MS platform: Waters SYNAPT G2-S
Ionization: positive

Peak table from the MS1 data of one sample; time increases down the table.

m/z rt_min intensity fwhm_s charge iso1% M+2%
807.5115 9.97 6.5e3 67 - - -
730.9549 9.97 5.9e3 46 - - -
756.2694 9.97 5.8e3 47 - - -
728.1259 9.97 4.9e3 59 - - -
719.6028 9.97 4.4e3 54 - - -
788.5107 9.97 4.4e3 34 - - -
743.6259 9.97 4.4e3 29 - - -
776.4854 10.03 1.2e4 51 - - -
747.4613 10.03 1.1e4 51 - - -
682.4308 10.03 9.2e3 51 1 60 -
679.4310 10.03 8.6e3 76 - - -
785.4970 10.03 8.6e3 67 2 76 -
667.4162 10.03 8.2e3 38 - - -
691.4307 10.03 8.1e3 77 - - -
746.4690 10.03 7.7e3 41 - - -
788.4884 10.03 6.8e3 71 - - -
643.4005 10.03 6.5e3 42 - - -
707.4561 10.03 5.5e3 98 - - -
771.4964 10.03 5.2e3 26 - - -
660.4215 10.03 4.5e3 33 - - -
814.7098 10.03 4.3e3 21 - - -
769.8831 10.03 3.9e3 34 - - -
782.2874 10.03 3.5e3 46 - - -
731.4570 10.12 1.1e4 47 - - -
675.4256 10.12 8.7e3 63 - - -
662.4141 10.12 6.9e3 101 - - -
789.4903 10.12 6.6e3 63 - - -
762.2690 10.12 6.4e3 33 - - -
737.9653 10.12 6.0e3 51 2 87 -
741.6556 10.12 5.7e3 41 - - -
657.4113 10.12 5.3e3 45 - - -
675.2486 10.12 5.2e3 55 - - -
827.5273 10.12 5.2e3 26 - - -
703.6356 10.12 4.9e3 46 - - -
803.4982 10.12 4.9e3 45 - - -
757.8849 10.12 4.5e3 17 - - -
778.4940 10.18 9.9e3 29 - - -
690.4361 10.18 8.9e3 34 - - -
740.4733 10.18 8.5e3 29 - - -
695.4343 10.18 7.7e3 34 - - -
774.4845 10.18 7.6e3 80 - - -
762.4883 10.18 6.2e3 50 - - -
846.5379 10.18 6.1e3 58 - - -
661.4140 10.18 6.0e3 29 - - -
694.8291 10.18 5.1e3 21 - - -
753.6702 10.18 5.0e3 34 - - -
753.4845 10.18 4.7e3 55 - - -
825.5301 10.24 5.7e3 50 - - -
824.5348 10.24 5.7e3 33 - - -
702.4449 10.32 9.4e3 33 - - -
769.4877 10.32 9.0e3 26 - - -
767.4888 10.32 8.7e3 62 - - -
791.5012 10.32 7.4e3 50 - - -
808.5079 10.32 5.4e3 29 - - -
702.1009 10.32 5.2e3 21 - - -
732.6488 10.32 4.6e3 41 - - -
757.4880 10.32 4.5e3 53 - - -
799.7028 10.32 4.4e3 55 - - -
717.4611 10.32 4.2e3 46 - - -
765.4710 10.32 4.2e3 51 - - -
708.9455 10.32 4.2e3 26 - - -
730.4680 10.38 5.9e3 88 - - -
723.8533 10.38 5.1e3 21 - - -
693.9374 10.38 5.1e3 46 - - -
797.5170 10.38 5.0e3 51 - - -
647.4066 10.38 4.9e3 38 - - -
791.2951 10.38 4.8e3 34 - - -
761.8820 10.38 4.7e3 26 - - -
742.4776 10.38 4.7e3 50 - - -
753.0715 10.38 4.5e3 17 - - -
725.8641 10.38 4.2e3 34 - - -
719.1114 10.38 4.0e3 17 - - -
812.4989 10.38 3.9e3 67 - - -
712.1065 10.38 3.8e3 17 - - -
760.4715 10.38 3.7e3 75 - - -
760.4899 10.38 3.7e3 55 - - -
729.2887 10.38 3.3e3 24 - - -
761.6697 10.38 3.2e3 46 - - -
676.2678 10.38 3.0e3 58 - - -
696.4339 10.46 6.6e3 45 - - -
804.5120 10.46 5.1e3 58 - - -
684.8414 10.46 4.7e3 17 - - -
719.2798 10.46 4.7e3 46 - - -
715.0467 10.46 4.1e3 29 - - -
774.5039 10.46 4.0e3 41 - - -
713.4535 10.46 3.9e3 50 - - -
794.3003 10.46 3.8e3 21 - - -
663.2395 10.46 3.8e3 62 - - -
722.8621 10.46 3.8e3 41 - - -
648.4044 10.46 3.8e3 45 - - -
710.9513 10.46 3.5e3 41 - - -
701.2652 10.46 3.2e3 29 - - -
687.7588 10.46 3.2e3 51 - - -
762.6886 10.46 2.6e3 34 - - -
700.4427 10.52 7.9e3 29 - - -
744.2684 10.52 5.5e3 33 - - -
718.0457 10.52 4.5e3 58 - - -
655.4132 10.52 4.3e3 42 - - -
678.4354 10.52 4.3e3 46 - - -
742.4650 10.52 4.0e3 75 - - -
